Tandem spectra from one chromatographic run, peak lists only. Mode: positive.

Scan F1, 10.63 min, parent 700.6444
90.092 6
109.105 7
120.013 6
137.134 6
138.020 7
165.083 6
181.041 6
184.074 100
250.250 6
251.132 6
254.143 9
298.245 7
298.269 6
300.297 6
311.292 8
314.281 6
318.296 10
336.148 7
429.091 6
565.156 7
647.340 6
680.574 7
682.629 6
697.537 9
697.645 6
698.608 6
698.675 6
700.642 32

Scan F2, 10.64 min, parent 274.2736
83.085 19
99.080 14
135.091 15
139.074 11
141.105 12
212.874 12
237.118 11
258.899 18
274.273 100

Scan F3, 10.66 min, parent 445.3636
113.061 8
123.043 8
133.084 6
137.055 8
138.067 8
155.104 7
161.097 13
164.116 8
167.992 8
178.966 8
180.080 10
198.974 6
206.944 7
258.119 9
263.074 7
285.810 7
291.119 12
295.922 6
308.973 7
329.159 7
334.823 7
355.073 9
363.233 8
384.693 6
422.134 9
429.185 7
443.225 10
445.366 100

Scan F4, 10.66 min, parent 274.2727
106.027 11
127.114 8
163.146 13
183.102 12
191.974 11
197.153 9
207.142 8
209.074 8
221.954 11
226.882 11
230.256 11
238.882 5
274.275 100

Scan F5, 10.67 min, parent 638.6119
181.085 27
236.138 26
237.223 49
239.025 26
244.156 26
252.242 29
254.887 31
268.262 29
283.262 86
284.268 26
285.274 25
286.230 26
298.277 32
311.298 33
312.068 28
345.261 29
352.170 31
353.148 44
354.368 32
376.396 27
405.339 24
425.368 25
480.749 28
525.234 26
576.054 28
633.716 30
636.610 43
638.606 100

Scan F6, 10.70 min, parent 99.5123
82.064 23
84.992 19
88.004 51
89.003 12
97.009 100
98.004 28

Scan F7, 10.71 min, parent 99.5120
78.997 37
88.003 67
89.003 40
92.948 21
96.011 27
97.011 100
97.996 40

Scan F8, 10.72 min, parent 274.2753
88.039 13
133.958 11
139.990 10
159.116 7
164.007 11
183.106 8
205.918 7
214.121 8
218.112 9
226.907 13
227.064 5
228.903 10
251.909 8
254.893 11
271.804 8
274.273 100

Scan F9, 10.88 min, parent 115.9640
92.948 17
97.063 14
104.949 12
115.961 100

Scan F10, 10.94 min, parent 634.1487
117.088 13
137.055 14
175.144 13
195.095 11
213.133 14
223.061 11
225.041 13
250.253 11
265.897 16
268.126 12
275.999 17
277.139 13
283.067 21
283.261 11
287.003 12
302.785 13
307.995 12
311.294 12
357.083 17
371.110 16
372.104 14
373.100 18
374.107 16
392.270 11
448.112 11
501.270 12
575.512 12
634.152 100

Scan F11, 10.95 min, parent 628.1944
149.040 7
169.030 5
207.036 6
223.065 30
224.063 6
225.043 36
266.998 12
268.977 7
281.053 17
283.026 6
285.009 19
286.264 5
287.005 6
297.087 18
299.061 12
300.065 8
355.072 39
356.069 18
357.068 10
359.034 11
371.102 100
372.102 41
373.100 34
429.085 10
445.123 23
446.128 6
447.118 5
626.609 12

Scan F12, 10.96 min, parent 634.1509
80.948 11
110.103 6
123.075 8
135.114 6
156.073 6
169.049 7
181.082 8
219.219 6
225.057 6
236.240 15
258.717 6
267.035 10
283.265 13
285.012 10
300.080 12
301.090 6
303.055 8
337.165 6
355.069 9
357.065 8
372.105 10
373.971 6
374.098 14
382.369 6
631.480 8
631.528 8
632.490 6
634.151 100

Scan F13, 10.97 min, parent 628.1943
167.055 5
207.033 18
223.064 46
224.065 11
225.043 17
248.985 5
265.021 4
267.001 12
268.980 9
281.051 12
285.010 20
287.005 7
297.084 18
298.086 7
299.061 16
300.061 7
355.071 44
356.073 13
359.026 5
360.029 6
371.100 100
372.101 35
373.101 21
374.104 6
445.121 16
446.122 9
447.116 5
626.622 5

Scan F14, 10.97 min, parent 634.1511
123.112 10
137.133 8
192.991 7
203.178 8
209.031 9
225.041 19
227.041 11
236.240 10
264.267 8
267.273 8
283.049 8
299.076 14
301.083 8
311.300 13
346.005 9
360.030 11
361.034 10
371.101 9
372.105 13
373.095 15
374.098 18
375.093 10
447.129 7
471.753 8
618.609 14
631.578 9
632.582 7
634.156 100

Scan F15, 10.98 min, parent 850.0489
98.010 10
156.115 7
177.115 8
184.071 44
188.105 8
227.930 12
228.075 7
234.959 8
237.014 7
319.922 10
320.919 10
339.141 7
339.234 6
359.960 6
369.978 9
389.323 6
393.249 8
427.231 15
442.716 6
455.199 7
503.467 8
516.285 10
549.639 7
565.039 6
676.001 10
808.002 100
809.001 21
809.998 11

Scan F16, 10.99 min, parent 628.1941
149.045 5
167.057 5
190.999 5
207.032 12
223.064 45
224.068 10
225.045 11
265.019 5
266.999 13
281.053 21
285.010 23
286.011 6
287.003 5
297.081 16
299.063 22
300.062 7
355.071 49
356.072 13
357.067 7
359.030 7
371.102 100
372.101 40
373.098 22
374.102 6
429.092 9
430.091 8
445.122 16
446.121 12

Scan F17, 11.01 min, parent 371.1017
113.057 10
131.055 8
132.903 9
133.098 9
147.066 9
149.045 19
149.062 10
175.033 11
195.060 8
203.180 10
250.258 10
266.982 9
281.045 16
285.011 23
295.117 9
299.065 16
305.279 9
309.989 11
321.714 9
336.297 7
355.066 100
356.071 69
357.067 9
366.951 10
369.194 17
369.337 10
369.429 10
371.104 23

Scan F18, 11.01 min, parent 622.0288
95.086 7
121.012 8
187.153 8
205.962 6
206.107 8
207.030 9
221.108 6
225.045 9
225.931 6
228.917 10
236.237 7
245.939 11
248.916 9
283.033 7
285.014 12
309.337 11
311.288 6
320.339 8
340.720 6
350.379 7
352.249 10
369.384 7
475.990 10
540.005 15
541.014 8
558.027 6
604.595 9
622.027 100

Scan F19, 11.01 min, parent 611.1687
149.046 18
151.025 12
207.034 10
209.025 16
223.065 46
224.063 10
225.043 29
226.042 17
250.969 10
267.003 36
267.996 17
268.974 11
285.008 64
286.009 26
297.085 21
299.062 32
355.069 100
356.073 67
357.066 25
359.028 22
371.100 88
372.102 48
373.103 35
429.090 25
430.091 15
431.088 10
591.578 12
609.615 11

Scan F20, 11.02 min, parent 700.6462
80.948 8
101.062 8
139.111 8
168.066 9
184.073 100
226.956 8
271.284 8
281.138 8
300.287 14
314.269 10
314.309 12
316.284 24
317.300 11
327.351 9
331.174 9
331.321 8
459.346 9
524.438 8
549.837 11
557.826 8
634.159 8
656.142 22
667.106 8
697.524 12
697.659 10
698.631 13
698.673 23
700.653 46

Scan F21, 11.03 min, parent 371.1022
80.947 8
91.055 11
95.012 8
142.946 7
146.900 9
189.006 8
207.106 10
207.952 8
223.065 8
250.115 11
265.015 8
267.000 31
269.001 16
278.980 7
280.945 8
282.056 8
285.012 29
287.004 7
295.219 11
299.066 11
301.057 12
303.015 7
308.135 8
355.072 100
356.065 19
356.162 8
357.075 9
358.064 11

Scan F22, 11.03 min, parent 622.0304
116.073 4
149.053 5
153.006 4
171.114 4
207.035 12
223.068 5
225.042 17
225.996 4
227.024 4
236.141 4
236.233 6
245.942 5
255.232 4
265.939 6
267.001 11
299.060 5
332.943 5
340.355 11
355.075 7
368.389 10
540.001 7
540.030 6
604.592 6
605.646 6
606.609 4
619.455 5
619.615 6
622.028 100

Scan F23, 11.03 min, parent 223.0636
82.947 35
95.082 30
104.994 30
119.055 21
137.964 34
138.966 30
139.920 13
153.956 29
156.982 28
157.013 23
178.054 18
180.113 22
182.956 37
191.002 28
200.970 50
207.033 78
209.018 29
210.013 27
210.973 28
223.064 100

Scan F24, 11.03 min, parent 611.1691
95.090 10
207.033 27
223.066 52
225.042 28
250.254 11
267.002 18
268.004 20
268.977 19
281.061 17
285.007 19
286.005 11
299.065 29
301.059 12
342.023 10
343.004 12
355.072 100
356.069 31
357.069 14
358.079 11
359.026 14
371.103 86
372.108 38
373.095 34
374.106 11
429.081 12
430.088 12
445.129 17
608.602 15

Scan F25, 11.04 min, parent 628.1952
207.033 15
223.064 36
224.065 10
225.045 18
266.998 14
281.051 12
283.032 5
285.011 14
297.082 14
298.084 5
299.062 23
355.070 53
356.071 17
357.065 10
359.029 8
371.103 100
372.102 29
373.099 13
429.088 8
445.121 20
446.117 7
447.130 5

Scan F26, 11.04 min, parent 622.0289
147.114 5
166.951 5
191.007 5
207.032 8
229.920 7
236.240 7
241.109 5
245.947 7
266.997 9
282.288 5
311.296 8
322.346 11
323.356 6
332.944 5
338.973 5
349.959 6
368.389 9
391.967 6
471.388 6
539.998 17
569.506 5
602.008 6
604.603 9
619.396 6
619.494 7
620.395 6
620.508 11
622.031 100

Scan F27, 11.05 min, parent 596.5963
97.100 29
100.076 11
113.134 12
139.071 11
174.022 12
189.167 11
195.856 11
216.022 11
236.243 11
251.261 14
255.289 13
266.282 12
267.258 10
282.273 11
299.061 10
311.296 10
312.333 28
313.221 13
313.333 20
350.370 11
374.091 13
384.963 11
388.298 16
419.280 14
466.442 11
575.305 10
578.595 11
596.598 100

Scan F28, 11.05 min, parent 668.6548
83.081 18
179.000 21
184.068 46
204.088 21
210.981 18
227.131 44
246.994 21
249.238 19
251.230 19
268.256 18
278.244 19
279.115 20
280.264 32
282.288 28
297.295 18
300.296 34
311.295 93
312.291 43
313.297 28
415.228 26
448.251 19
629.915 19
644.594 24
653.461 23
665.493 20
665.548 22
666.635 91
668.656 100

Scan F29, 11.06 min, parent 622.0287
81.070 4
206.971 8
246.924 10
252.274 6
264.269 8
267.000 6
269.252 4
282.283 4
310.316 7
312.290 5
338.345 7
340.356 6
349.366 7
350.379 5
368.391 7
439.197 6
475.991 4
477.990 7
512.905 5
529.807 4
535.342 4
538.864 5
540.012 8
541.005 4
557.994 5
604.603 11
618.640 6
622.030 100

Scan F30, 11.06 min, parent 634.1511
82.945 11
119.087 12
123.079 22
139.074 14
141.058 13
204.091 13
215.179 13
223.043 12
252.268 12
253.147 16
268.260 13
282.282 15
283.268 16
286.022 12
334.169 11
432.352 13
432.983 13
446.427 15
448.131 20
453.324 12
586.343 14
616.613 15
631.431 17
631.562 17
632.073 14
632.477 12
632.536 16
634.151 100

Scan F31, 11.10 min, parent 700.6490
83.050 13
109.099 9
123.120 9
184.074 100
185.079 10
197.077 14
207.208 12
237.116 9
249.190 12
282.272 13
298.278 18
307.152 10
311.293 20
313.272 9
316.276 17
335.296 11
336.837 9
405.212 9
441.391 10
489.345 10
531.656 9
550.051 9
562.571 9
563.489 9
633.165 9
697.636 9
698.618 35
700.654 44

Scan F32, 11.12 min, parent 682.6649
126.053 12
138.037 12
138.057 16
250.260 18
252.092 12
253.102 12
253.269 12
265.258 15
280.253 16
282.280 48
288.050 12
294.286 12
298.274 17
302.270 17
309.123 13
316.282 15
318.275 12
327.967 13
380.253 17
448.841 12
501.965 14
582.962 21
664.658 18
666.470 11
679.505 26
680.638 31
680.690 30
682.672 100

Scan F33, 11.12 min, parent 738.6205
79.053 15
85.028 12
123.083 17
139.075 17
144.060 16
144.102 13
149.135 13
173.120 18
175.148 19
184.070 36
236.142 22
237.149 12
239.085 13
281.278 12
302.288 12
312.325 12
366.147 13
406.043 12
414.231 12
456.374 12
458.268 14
459.461 13
467.371 16
475.388 28
681.405 18
701.215 13
721.658 13
738.627 100

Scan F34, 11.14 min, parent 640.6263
109.104 13
123.041 12
124.117 14
135.080 14
139.073 16
191.067 20
197.119 14
238.248 12
254.245 12
264.270 20
267.270 13
272.262 15
280.264 11
282.276 13
283.260 26
294.315 13
301.103 12
311.300 20
312.297 22
323.153 14
336.239 16
369.342 11
416.291 15
473.382 12
538.843 12
623.618 18
638.614 46
640.630 100

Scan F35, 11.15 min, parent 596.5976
95.086 9
109.101 8
113.133 7
151.145 8
200.956 6
228.237 7
235.181 6
254.247 7
264.266 9
277.181 7
283.263 7
292.289 7
310.316 14
338.345 6
341.161 7
350.374 14
353.338 7
383.340 9
401.258 9
465.238 9
501.771 7
534.493 9
578.599 6
579.598 7
582.462 7
593.440 8
594.594 12
596.600 100

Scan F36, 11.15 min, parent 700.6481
90.056 8
123.044 12
141.099 10
175.111 8
184.072 100
190.116 9
213.008 8
252.279 14
264.270 13
298.274 22
311.293 13
313.305 8
316.271 9
328.315 8
338.782 8
345.141 9
430.446 8
509.446 8
511.389 9
579.985 12
683.646 10
697.538 11
697.600 10
697.696 16
697.736 8
698.611 10
698.661 14
700.639 77

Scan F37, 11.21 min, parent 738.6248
84.089 14
121.095 14
135.114 21
137.058 25
163.146 15
184.073 48
235.061 16
236.148 68
240.067 16
253.073 14
268.058 15
282.840 16
305.171 23
326.303 17
370.360 22
384.833 15
397.171 15
410.280 14
435.239 18
463.444 15
467.470 15
474.334 16
474.383 44
475.378 26
552.490 16
649.529 14
736.641 17
738.619 100

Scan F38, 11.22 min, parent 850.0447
81.072 10
99.042 7
124.999 10
149.134 8
167.982 7
184.073 26
216.969 11
225.038 8
226.954 7
248.917 12
263.242 8
279.224 7
299.942 8
341.968 8
413.828 7
431.949 7
531.239 9
783.378 11
785.473 8
808.001 100
808.584 10
809.000 7
829.634 8
846.544 8
846.667 9
847.555 11
847.605 13
850.036 8

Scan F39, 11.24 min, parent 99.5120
83.995 8
88.004 81
89.002 9
97.009 100
97.956 8
98.005 48

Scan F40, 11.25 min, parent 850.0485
95.086 9
115.072 8
140.065 8
159.073 8
166.091 8
181.071 8
184.075 59
185.949 10
207.968 7
212.915 8
226.006 8
245.938 11
248.914 12
250.905 10
263.121 11
267.018 8
270.273 8
309.273 7
355.078 9
400.191 9
405.190 8
486.845 8
548.370 9
601.437 8
736.793 7
807.405 10
808.005 100
808.990 10

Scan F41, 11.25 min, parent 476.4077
97.100 13
103.040 9
123.045 12
126.021 22
139.086 8
141.985 9
158.022 9
171.014 10
183.106 10
185.075 10
193.086 12
205.117 10
211.012 9
224.054 12
228.151 11
249.069 10
296.161 13
298.202 13
325.210 15
364.211 11
375.133 9
384.739 9
411.154 8
421.183 9
451.908 8
457.481 12
466.253 9
476.413 100

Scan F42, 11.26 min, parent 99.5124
78.997 21
82.064 23
88.003 26
89.000 44
93.001 26
97.010 100

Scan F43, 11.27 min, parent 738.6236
99.079 14
118.054 11
141.095 12
156.073 11
163.145 11
184.072 18
208.102 10
236.145 47
278.176 10
313.048 13
315.306 13
323.198 11
351.209 14
358.892 12
359.330 14
365.192 16
372.108 13
464.388 13
474.387 46
475.382 21
484.431 10
540.932 11
566.517 10
703.418 10
734.568 10
735.592 11
735.639 10
738.624 100

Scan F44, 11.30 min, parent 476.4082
97.102 4
99.043 5
107.084 4
120.991 6
133.084 5
137.011 4
154.002 5
158.061 5
170.029 4
181.043 4
183.211 5
188.997 4
191.100 4
193.074 4
221.104 4
235.204 4
240.088 4
251.053 5
261.219 4
296.254 4
337.230 6
362.193 4
389.256 6
391.313 5
421.169 5
425.804 5
455.973 4
476.412 100

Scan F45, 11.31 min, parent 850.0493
109.100 9
124.997 9
134.102 9
184.074 74
198.090 11
220.169 9
235.101 10
248.983 9
260.128 12
269.734 9
297.124 9
350.970 9
374.006 9
385.809 10
395.164 15
433.264 9
509.357 11
623.266 10
657.375 10
675.979 19
751.477 12
807.998 100
809.021 12
809.966 9
810.013 11
846.719 20
847.699 9
848.416 12

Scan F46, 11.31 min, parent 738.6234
82.946 9
99.080 10
123.044 9
125.023 8
137.131 10
138.056 13
184.072 20
209.020 10
236.155 10
278.222 9
280.266 10
291.300 10
311.296 12
335.275 8
382.189 8
383.182 9
424.740 8
474.375 21
475.384 18
500.398 11
506.099 9
601.544 15
602.475 11
677.570 9
718.724 11
721.695 13
727.531 12
738.625 100

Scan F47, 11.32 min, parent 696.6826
133.086 17
138.058 15
139.105 19
193.104 15
254.247 15
282.276 46
295.197 16
296.299 20
298.285 19
302.268 16
313.260 19
316.280 50
331.305 27
332.330 15
409.364 15
425.315 15
427.051 15
438.428 15
439.321 15
445.237 17
455.218 18
473.425 15
510.463 17
675.607 17
682.602 17
694.524 16
694.673 100
696.687 58

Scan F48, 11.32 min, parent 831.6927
111.117 14
139.889 8
161.121 11
184.031 9
184.073 100
185.082 15
271.126 10
283.284 14
284.263 8
316.238 8
327.139 8
331.224 9
337.163 8
379.110 11
409.174 10
490.309 11
497.939 8
500.244 8
528.100 8
666.005 8
811.650 9
813.700 17
827.617 10
828.740 14
828.893 9
829.471 9
829.706 15
831.687 24

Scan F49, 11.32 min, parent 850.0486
81.068 20
83.085 22
97.099 16
123.041 20
136.121 21
175.136 17
175.855 17
184.073 89
185.081 15
195.010 21
200.100 17
208.126 15
227.921 19
266.281 15
283.181 20
287.943 17
299.928 24
312.294 21
419.000 15
529.177 15
549.500 19
552.496 15
589.964 17
667.632 19
807.996 100
809.031 21
846.715 32
848.492 17

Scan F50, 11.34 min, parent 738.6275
123.082 20
131.986 12
144.103 15
151.116 17
162.957 15
181.122 12
184.073 32
185.065 12
236.153 51
238.191 12
250.257 17
266.280 13
280.267 27
282.278 11
316.290 12
327.297 11
375.116 16
410.762 14
436.198 13
474.384 36
483.379 12
500.379 21
540.370 20
599.508 14
603.533 17
651.368 13
720.738 12
738.628 100

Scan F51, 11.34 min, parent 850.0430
175.034 7
183.141 10
184.074 55
210.086 9
245.193 7
263.084 7
264.123 8
276.972 7
285.107 8
309.805 7
320.179 7
324.174 8
366.144 19
440.008 8
451.950 7
485.386 7
501.163 7
525.257 7
528.226 7
635.941 8
675.992 7
807.882 11
808.001 100
809.003 14
839.055 10
846.531 12
846.698 7
850.041 17

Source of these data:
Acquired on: maXis 4G
Run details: run type: blank; method: maXis 4G LC-MS
Study: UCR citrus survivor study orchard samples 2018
